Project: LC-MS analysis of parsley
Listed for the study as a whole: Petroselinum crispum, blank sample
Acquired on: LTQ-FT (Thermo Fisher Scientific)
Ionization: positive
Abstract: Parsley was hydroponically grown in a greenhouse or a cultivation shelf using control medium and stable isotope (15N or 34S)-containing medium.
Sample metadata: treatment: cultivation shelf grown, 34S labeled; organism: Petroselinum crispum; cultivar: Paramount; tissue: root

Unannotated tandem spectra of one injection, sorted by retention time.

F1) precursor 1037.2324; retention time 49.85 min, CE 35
521.1240 99
630.0714 76
868.6261 58
876.8239 45
890.3007 58
891.2800 54
906.1012 62
909.4375 67
921.2098 66
936.9685 100
960.6185 45
994.2040 87
1002.1884 50
1019.5361 99

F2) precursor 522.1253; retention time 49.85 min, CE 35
271.1514 89
272.1002 100
273.0742 100
274.1656 39
433.1337 6
434.1440 14
435.1450 41
436.1009 24
476.2520 2
477.1562 7
478.2294 6
503.1156 6
504.1651 5

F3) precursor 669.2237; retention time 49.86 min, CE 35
327.2501 23
338.9832 39
357.0289 44
358.2422 29
493.6617 17
522.7394 26
524.1447 28
588.6695 48
590.1414 17
608.4262 100
625.6115 28
638.3162 35
651.4747 74
652.3529 55

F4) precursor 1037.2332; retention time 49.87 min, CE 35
361.4308 35
832.2423 39
949.4907 29
982.4795 68
1019.3394 100

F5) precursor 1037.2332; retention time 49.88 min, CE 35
386.1752 69
429.1899 62
546.3314 75
815.3230 95
891.6941 100
1002.3989 56
1019.6824 63

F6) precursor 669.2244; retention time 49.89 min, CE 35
479.4128 10
539.3207 13
541.2776 8
551.6614 8
591.4688 8
595.1797 9
607.6020 21
608.3856 33
625.6017 18
633.3215 23
635.1280 13
651.3516 100
652.4120 38
660.9717 10

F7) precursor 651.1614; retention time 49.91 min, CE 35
271.0963 100
403.2580 2
433.2048 5
475.2130 3
501.2343 2
519.1057 66
565.1257 6
633.3074 1

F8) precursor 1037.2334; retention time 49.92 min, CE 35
531.2782 47
631.2642 41
649.4263 33
728.6355 64
783.8857 86
845.6677 33
871.9955 89
896.8022 30
901.1628 33
936.7250 53
1020.3650 39
1027.6660 100

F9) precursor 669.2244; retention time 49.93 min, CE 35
358.3275 25
403.3580 15
449.1656 17
534.0872 13
546.4063 13
580.3084 16
582.3232 17
597.7471 22
608.1332 100
632.9029 15
638.4726 17
651.2248 15
652.4473 46
659.0851 17

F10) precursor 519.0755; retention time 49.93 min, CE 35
271.0913 100
433.1064 25
475.1950 4
501.1716 3

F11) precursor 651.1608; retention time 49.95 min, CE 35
271.1214 100
403.3314 2
433.1930 6
475.2091 4
501.2169 1
519.2159 62
565.1985 5

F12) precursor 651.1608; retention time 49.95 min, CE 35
271.0831 100
272.1255 13
403.2875 2
433.1390 4
434.2503 1
475.1818 4
501.1681 1
519.1664 66
520.2246 13
565.1661 6
566.2545 1
633.1449 1

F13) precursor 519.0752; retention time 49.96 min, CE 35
271.0813 100
433.0772 24
475.1396 4
501.1049 3

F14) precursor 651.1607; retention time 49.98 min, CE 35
271.1027 100
313.1479 1
403.2440 2
433.1897 5
475.2687 4
501.2832 2
519.1234 67
565.1606 7

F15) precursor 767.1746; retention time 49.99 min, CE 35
229.1681 2
257.2305 2
258.1803 5
286.1426 3
301.0846 100
463.1904 6
505.1240 5
519.2473 5
531.0496 2
549.1486 65
635.1698 3
681.2020 19
723.2281 3
749.2690 6

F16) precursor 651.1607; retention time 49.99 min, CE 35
271.0861 100
272.1539 18
403.1892 3
433.1949 4
475.1649 4
476.2607 1
501.1997 1
519.1633 69
520.2010 17
565.1536 6
566.2498 2

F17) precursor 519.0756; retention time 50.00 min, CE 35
271.1172 100
433.1186 25
475.1401 4
501.1964 3

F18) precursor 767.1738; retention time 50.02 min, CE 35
229.0894 2
258.1103 4
286.1298 4
301.0892 100
343.1740 2
463.1051 5
505.1483 4
519.2817 5
531.1357 2
549.1710 63
635.2656 6
681.2447 18
723.3078 2
749.2767 4

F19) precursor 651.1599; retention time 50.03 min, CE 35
271.0842 100
272.1003 23
403.1945 2
433.1245 5
434.1956 1
475.1708 4
476.2233 1
501.2380 1
519.1191 61
520.2275 23
565.1570 6
566.2281 2
607.2261 1

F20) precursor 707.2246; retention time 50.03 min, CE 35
271.0579 100
313.1835 1
433.1880 51
545.3081 9
689.4698 3

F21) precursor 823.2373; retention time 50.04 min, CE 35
271.1410 77
272.2007 2
313.1611 2
433.1177 9
475.1636 2
501.1904 2
519.1421 100
520.1865 6
575.2819 8
737.2686 3
783.1607 1
804.3545 2
805.3338 2

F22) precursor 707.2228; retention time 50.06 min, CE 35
271.0735 100
313.1892 1
433.1973 52
545.2681 8
688.4653 1
689.3622 2

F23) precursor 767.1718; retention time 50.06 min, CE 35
229.1122 2
258.1321 5
286.1982 3
301.0850 100
343.1613 2
463.1630 6
505.1778 3
519.2072 6
531.1583 2
549.1914 63
635.1641 8
681.2076 18
723.0837 3
749.0694 6

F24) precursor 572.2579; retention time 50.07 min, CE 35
230.9213 74
248.8754 43
302.9532 23
343.1023 23
360.9458 55
389.0198 54
406.4011 13
407.0992 100
424.2471 13
424.9218 84
498.0492 27
506.9210 48
554.4434 14
555.5135 24

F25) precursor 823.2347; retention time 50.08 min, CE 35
271.1507 79
272.0931 2
367.1322 1
433.1741 9
475.1595 3
483.0493 1
501.0958 1
519.1530 100
520.1582 5
575.3892 7
737.1256 3
766.4227 1
804.3069 3
805.3860 4

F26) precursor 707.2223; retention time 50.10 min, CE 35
271.1644 100
313.2093 1
433.1038 50
545.3159 9
689.4003 2

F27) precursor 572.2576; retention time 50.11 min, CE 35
230.9781 67
249.0457 51
302.9737 17
343.0624 29
361.0405 42
389.1497 59
406.3042 16
407.0983 97
424.8373 100
497.9644 24
506.7499 28
507.4075 18
554.1900 11
555.5143 23

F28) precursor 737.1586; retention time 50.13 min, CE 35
271.0664 81
313.1372 1
403.2732 2
433.2629 1
475.3211 1
489.2196 1
519.2219 24
561.1800 6
587.1154 1
605.1232 100
651.1725 8
693.1161 2
718.3034 1
719.3517 2

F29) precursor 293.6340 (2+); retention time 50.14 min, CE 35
129.9690 3
167.0844 2
238.1689 4
259.2998 5
270.6729 5
274.2754 2
275.2852 8
276.2710 4
277.2411 9
284.6358 100
285.2374 3
310.1659 13
382.2802 2
439.3137 2

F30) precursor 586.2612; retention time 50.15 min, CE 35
259.1638 11
274.0745 100
406.2794 19
420.4849 2
439.2350 11
447.6581 2
457.3451 12
511.3920 2
540.5631 2
541.5505 3
550.2966 4
567.3459 16
568.3077 21
576.4116 9

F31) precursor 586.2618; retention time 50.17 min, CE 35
259.1358 6
274.0627 100
277.0901 5
406.2076 31
438.0713 2
439.3354 11
455.2825 2
456.3102 3
457.3975 16
540.1851 2
550.3923 2
567.3290 11
568.2634 15
576.3032 5

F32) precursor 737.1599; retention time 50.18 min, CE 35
271.0933 97
313.1983 2
403.2127 3
433.0923 3
489.2971 1
501.1740 1
519.1874 32
561.2371 6
587.2108 1
605.1280 100
651.1953 9
692.9803 3
718.1970 2
719.2516 2

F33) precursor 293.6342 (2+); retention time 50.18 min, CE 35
129.9875 4
156.0349 2
181.0196 3
215.5493 3
238.1316 3
259.1763 5
270.6746 4
274.1317 2
275.0829 5
275.9937 3
277.1845 9
284.6451 100
310.1378 13
382.1495 2

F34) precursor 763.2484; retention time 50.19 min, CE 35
271.0922 100
313.2346 2
367.1360 1
433.1284 75
539.3120 2
565.3640 8
583.2408 14
601.3273 10
697.3101 1
701.2011 16
726.2894 3
727.3839 2
744.3702 35
745.3412 30

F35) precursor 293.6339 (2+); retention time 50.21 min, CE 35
130.0283 3
156.0083 2
167.0787 2
181.0283 2
215.5659 2
238.0913 3
259.1901 4
270.7688 5
275.3323 5
276.3354 3
277.1659 9
284.6525 100
310.0785 13
434.2066 2

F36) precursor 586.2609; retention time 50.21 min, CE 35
259.1819 7
274.1240 100
277.3051 4
404.2193 2
406.3900 30
415.1741 2
439.2840 12
457.0497 20
498.0675 2
549.9973 4
567.3060 12
568.2839 24
570.1124 3
576.4520 5

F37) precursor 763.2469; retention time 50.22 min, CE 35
271.0859 100
313.2173 2
433.1666 74
435.4019 2
539.4012 2
565.2516 8
583.1674 11
601.3464 6
615.1226 1
701.2596 15
719.3086 1
727.3007 1
744.4614 33
745.2776 23

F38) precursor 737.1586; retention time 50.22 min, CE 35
271.0729 100
313.1751 2
403.3234 1
433.1802 1
475.2130 2
489.2554 2
501.2123 1
519.0663 33
561.2438 4
587.2118 2
605.1434 88
651.2126 11
693.1762 1
719.1864 4

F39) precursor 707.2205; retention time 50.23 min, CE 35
271.1092 100
272.1179 5
433.0963 57
434.1180 5
545.3285 9
546.3108 2
689.3757 1

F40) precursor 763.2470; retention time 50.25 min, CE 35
271.0649 100
272.1390 1
313.1608 1
433.2330 77
435.4749 1
547.3318 2
565.2640 7
583.0457 11
601.2851 9
616.5298 2
701.2051 17
726.3570 3
744.2911 44
745.2958 37

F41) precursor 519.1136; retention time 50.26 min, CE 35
271.0992 76
272.0605 100
273.0767 23
433.0842 3
434.0880 17
435.1027 5
476.1517 5
477.2361 1
502.2464 4
503.2321 2
511.3212 2

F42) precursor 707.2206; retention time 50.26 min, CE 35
271.0651 100
272.1368 10
433.1101 57
434.1856 8
545.3063 9
546.3720 1
689.1738 1
690.2958 1

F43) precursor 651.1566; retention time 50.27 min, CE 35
271.1335 100
272.1061 86
273.1343 24
433.2222 4
434.1597 6
476.2331 5
477.3030 3
519.1845 20
520.1763 90
521.2053 46
566.1843 9
567.1996 5
634.3932 3
635.3489 3

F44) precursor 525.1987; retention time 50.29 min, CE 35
231.2162 5
308.2513 9
310.0422 7
387.2742 13
393.1204 38
409.2254 6
451.7774 82
460.6861 100
461.3464 8
487.7656 26
506.5417 5
507.2352 14
515.7385 5
516.3712 22

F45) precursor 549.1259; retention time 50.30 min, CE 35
301.1182 100
417.1661 2
430.4051 1
463.1522 31
505.1936 6
512.4753 1
530.5058 4
531.2849 4

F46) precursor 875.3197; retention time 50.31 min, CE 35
477.1606 18
495.1895 23
565.3239 24
566.4508 22
702.3018 11
728.3902 55
729.3275 18
745.4747 65
746.3412 100
800.2352 18
813.4152 12
831.3292 43
856.3481 22
857.4325 73

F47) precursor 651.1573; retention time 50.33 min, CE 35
271.1315 100
403.2481 2
433.1069 6
475.1425 3
501.2715 1
519.1547 63
565.1627 6
633.2029 1

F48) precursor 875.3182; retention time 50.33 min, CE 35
495.0838 7
565.3994 16
599.2155 16
711.2893 7
728.3808 35
729.2672 10
745.2582 19
746.3358 100
800.3921 15
813.3891 14
814.5275 15
831.2631 34
856.1362 9
857.2817 59

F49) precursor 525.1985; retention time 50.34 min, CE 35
231.1301 10
310.2092 6
387.2256 7
393.1236 100
409.4134 4
423.1467 5
424.2964 5
451.6784 66
452.2979 7
460.6760 55
461.3847 7
487.6534 22
507.2349 11
516.3420 22

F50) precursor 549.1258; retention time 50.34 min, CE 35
301.1317 100
463.1535 27
505.1158 7
530.5761 3
531.2422 2

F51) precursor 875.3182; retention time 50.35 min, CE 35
567.5259 12
599.3908 9
600.3520 12
728.3998 43
729.3267 31
746.3207 100
747.3847 90
800.2390 14
801.1842 14
814.3660 11
831.3820 24
832.5305 18
857.3439 45
858.3758 57

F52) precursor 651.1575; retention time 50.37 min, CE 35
271.0984 100
313.2520 1
403.2664 2
433.1378 5
475.2042 4
501.2359 2
519.1314 63
565.1141 7
607.2327 1

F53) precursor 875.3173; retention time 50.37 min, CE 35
495.3028 9
565.5550 15
566.4117 6
582.3026 7
617.2318 9
710.5020 8
727.8076 13
728.4421 34
729.3763 7
745.3726 19
746.3613 100
831.3221 13
856.9338 36
857.5569 44

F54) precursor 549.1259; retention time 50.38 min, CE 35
301.1360 100
463.0842 27
505.1928 6
530.5396 1
531.1900 3

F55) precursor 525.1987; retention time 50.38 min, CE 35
231.1313 8
308.1570 8
310.1627 6
387.3112 9
393.0225 100
400.1031 5
409.3345 5
442.7359 6
451.7606 59
460.6685 53
461.3738 6
507.2645 12
515.6741 5
516.3607 17

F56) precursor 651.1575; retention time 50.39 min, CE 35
271.1028 100
272.1477 7
403.2456 3
433.1599 5
475.1861 4
501.2538 1
519.1447 67
520.1707 7
565.1327 7
633.1548 1

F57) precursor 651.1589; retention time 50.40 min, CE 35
271.1122 100
403.2820 2
433.1035 6
475.1812 3
501.1953 1
519.1414 66
565.1987 6
633.2608 1

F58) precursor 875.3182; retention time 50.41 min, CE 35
420.3079 13
566.3383 15
599.3697 15
617.2892 22
657.8567 13
712.2958 10
728.3089 44
729.3818 44
746.1472 100
747.3719 49
814.2557 12
840.3215 10
857.3860 54
858.3903 65

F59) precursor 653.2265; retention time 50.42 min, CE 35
271.1033 100
272.0853 90
273.1478 26
295.0883 5
313.0834 8
323.2536 12
434.0714 6
519.3300 31
520.2054 85
521.1971 45
566.0853 10
605.1906 5
623.1951 12
635.2280 9

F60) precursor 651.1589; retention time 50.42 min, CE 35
271.1004 100
272.1280 16
403.2768 2
433.1036 6
434.1812 1
475.1507 4
476.2362 1
501.2974 2
519.1351 66
520.2063 16
565.1281 7
566.1647 2
607.1918 1

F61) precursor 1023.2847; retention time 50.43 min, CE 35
519.1661 48
616.5812 27
801.5588 19
891.2123 31
969.9229 31
1005.4059 100
1007.6282 58

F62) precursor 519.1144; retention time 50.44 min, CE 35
271.0687 100
433.0757 4

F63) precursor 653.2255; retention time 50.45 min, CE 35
271.0603 100
272.0867 94
273.1058 15
311.1260 5
313.0892 8
323.2546 14
434.2032 5
476.2578 4
519.1682 27
520.1653 100
521.1155 29
566.1646 10
623.0883 11
635.2894 7

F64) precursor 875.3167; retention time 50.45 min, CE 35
420.2521 10
479.2640 7
564.3227 9
582.1852 10
599.3701 9
728.2851 50
729.3654 34
746.2524 100
747.3405 65
797.6864 12
813.4438 7
831.3162 11
857.3616 49
858.3460 50

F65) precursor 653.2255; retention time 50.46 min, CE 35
271.1058 68
272.0831 100
273.1502 66
274.1377 60
323.2079 26
324.2886 28
401.2960 19
520.1171 27
521.2256 47
522.1633 82
580.6997 12
624.3351 27
635.6514 39
636.4161 35

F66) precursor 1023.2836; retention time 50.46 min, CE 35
416.6693 53
567.2990 56
573.0153 43
623.3499 36
802.8079 76
825.2029 63
847.5969 100
891.2649 26
937.1208 60
953.8430 50
986.2129 29
987.6439 63
1004.4647 79
1006.0730 72

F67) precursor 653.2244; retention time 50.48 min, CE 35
271.1296 100
272.1166 91
273.2092 12
295.1977 10
311.2585 10
313.1216 14
323.2625 21
519.2275 26
520.1855 93
521.2283 25
566.2453 10
617.2501 10
623.2353 15
635.3398 12

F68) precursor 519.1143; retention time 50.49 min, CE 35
271.0485 100
433.1014 4

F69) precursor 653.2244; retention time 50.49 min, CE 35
271.0180 62
272.1464 100
273.0647 60
313.0723 26
323.2246 40
324.2822 40
520.3176 25
521.1832 43
522.1924 56
587.9721 26
618.3298 32
624.2493 26
635.5432 45
636.4257 40

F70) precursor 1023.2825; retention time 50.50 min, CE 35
602.2619 51
681.1988 37
744.3270 57
748.9513 37
845.5492 54
891.1100 51
933.2362 25
979.6377 95
986.9205 34
1005.5583 100

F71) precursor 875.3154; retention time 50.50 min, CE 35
421.3935 12
506.3306 8
550.4251 6
568.3408 28
601.3541 31
619.3745 26
712.3758 15
729.3610 10
730.4266 50
747.6166 20
748.3071 100
815.4472 13
858.5059 7
859.4313 61

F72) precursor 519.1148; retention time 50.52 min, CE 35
271.0593 100
433.0890 5
475.1954 1

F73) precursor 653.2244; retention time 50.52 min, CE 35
271.0676 46
272.1459 34
273.1064 22
295.1517 36
311.2143 34
313.1049 59
323.1125 100
325.1880 47
521.1436 44
587.2450 25
605.1453 21
617.1348 22
623.1192 67
635.2137 40

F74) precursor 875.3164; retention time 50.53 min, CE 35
421.3613 13
506.3782 4
550.2317 7
568.2686 15
601.2890 20
619.2544 23
712.6072 4
729.8613 12
730.4750 42
747.1261 10
748.2836 100
815.3599 10
858.7524 15
859.5016 31

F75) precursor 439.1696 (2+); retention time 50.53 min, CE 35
310.1425 8
322.2718 4
356.3483 3
364.8628 60
365.7391 15
373.8234 35
374.7683 7
391.9306 6
400.8303 12
420.2173 5
421.1758 3
429.3461 100
430.2223 37
566.2419 6

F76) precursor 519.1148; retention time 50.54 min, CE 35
271.0741 100
272.0750 44
433.1263 6
434.1406 3
475.1260 1
501.1802 1
502.2457 2

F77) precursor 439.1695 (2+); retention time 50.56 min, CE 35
310.0930 5
364.9005 34
365.7490 24
373.7267 15
374.5716 8
391.9684 2
401.0239 8
420.3875 3
421.2522 4
429.4032 59
430.2457 100
566.4328 2
568.3721 3
586.1599 4

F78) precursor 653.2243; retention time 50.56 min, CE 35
273.2791 30
295.0694 32
297.2364 26
309.1982 21
311.3342 22
312.1391 38
313.2019 60
314.2413 40
323.3025 30
325.1747 23
534.6911 28
619.2640 43
625.2493 100
637.3917 89

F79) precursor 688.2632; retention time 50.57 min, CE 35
429.3548 16
438.6877 39
439.3322 7
564.3385 100
565.3817 44
612.7355 7
623.1776 4
625.3054 6
626.3580 7
643.5180 7
653.1657 10
669.1969 34
670.3224 25
671.6436 5

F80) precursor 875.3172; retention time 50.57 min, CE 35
421.2435 17
439.4074 5
550.4166 8
568.3450 19
601.3482 27
619.2679 24
712.4792 10
729.7650 12
730.3986 45
747.6483 32
748.4322 100
815.5285 13
858.7136 14
859.4819 43

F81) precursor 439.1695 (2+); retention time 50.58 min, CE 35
310.2052 1
365.7505 16
374.6389 2
407.8771 1
421.3962 2
430.2726 100
550.3200 1
586.1851 3

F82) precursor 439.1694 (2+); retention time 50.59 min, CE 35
145.0480 3
181.0788 2
274.0807 2
310.1575 4
364.8676 15
365.7234 22
373.8633 8
374.7292 4
400.8269 3
421.2366 2
429.4052 47
430.2643 100
550.3353 2
586.2578 4

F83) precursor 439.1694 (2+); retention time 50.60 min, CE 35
144.9493 1
274.0814 1
310.1899 1
365.7780 16
374.6287 2
392.7447 1
421.3822 2
430.2731 100
550.3045 1
586.1909 3

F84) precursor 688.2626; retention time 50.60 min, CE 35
438.4214 46
538.3358 4
559.2321 7
564.3398 100
565.3877 20
585.3080 4
594.2606 4
595.4070 5
626.5679 6
655.6021 9
669.5140 34
670.4753 14
673.0167 4
680.6502 4

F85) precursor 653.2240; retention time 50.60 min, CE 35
293.2643 21
311.1957 37
312.0769 36
313.2033 51
314.1951 35
323.2861 63
324.1826 52
325.2032 100
326.0995 39
327.2723 61
421.2747 22
619.2850 34
625.1631 58
637.2460 82

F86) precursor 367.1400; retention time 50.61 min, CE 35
187.1177 2
205.0208 100

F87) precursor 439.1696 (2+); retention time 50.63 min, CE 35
144.9957 2
274.1998 2
310.1621 1
356.8519 1
365.7800 16
374.7163 2
392.7126 1
407.8140 2
421.3725 2
430.2594 100
457.2245 1
550.2862 1
586.1695 5

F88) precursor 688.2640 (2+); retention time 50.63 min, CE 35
356.6739 7
429.6521 25
438.2170 18
438.8976 74
456.6349 9
564.3714 100
565.5274 38
612.3690 13
623.0696 7
626.4329 8
628.5971 7
643.4965 9
669.3588 52
670.3602 25

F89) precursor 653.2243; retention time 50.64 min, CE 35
311.1870 17
312.3741 19
313.1245 43
315.0862 46
323.1163 23
324.1944 30
325.2805 61
335.3629 23
421.3264 25
479.3236 19
607.2427 22
619.3631 27
625.0721 100
637.2087 97

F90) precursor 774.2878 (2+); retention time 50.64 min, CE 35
311.2514 4
323.1721 2
325.1338 3
438.2871 3
623.2263 5
652.9601 22
654.0585 5
746.1478 4
755.3865 3
756.3512 3
857.3732 2
875.2855 100
876.3110 35
877.3520 27

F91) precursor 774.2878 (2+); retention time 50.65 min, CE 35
311.1930 4
313.1225 2
323.2479 4
325.2013 4
439.1898 4
623.1148 7
652.3733 3
653.0748 22
654.1363 2
748.3782 5
859.4741 3
875.3475 9
876.5561 19
877.3294 100
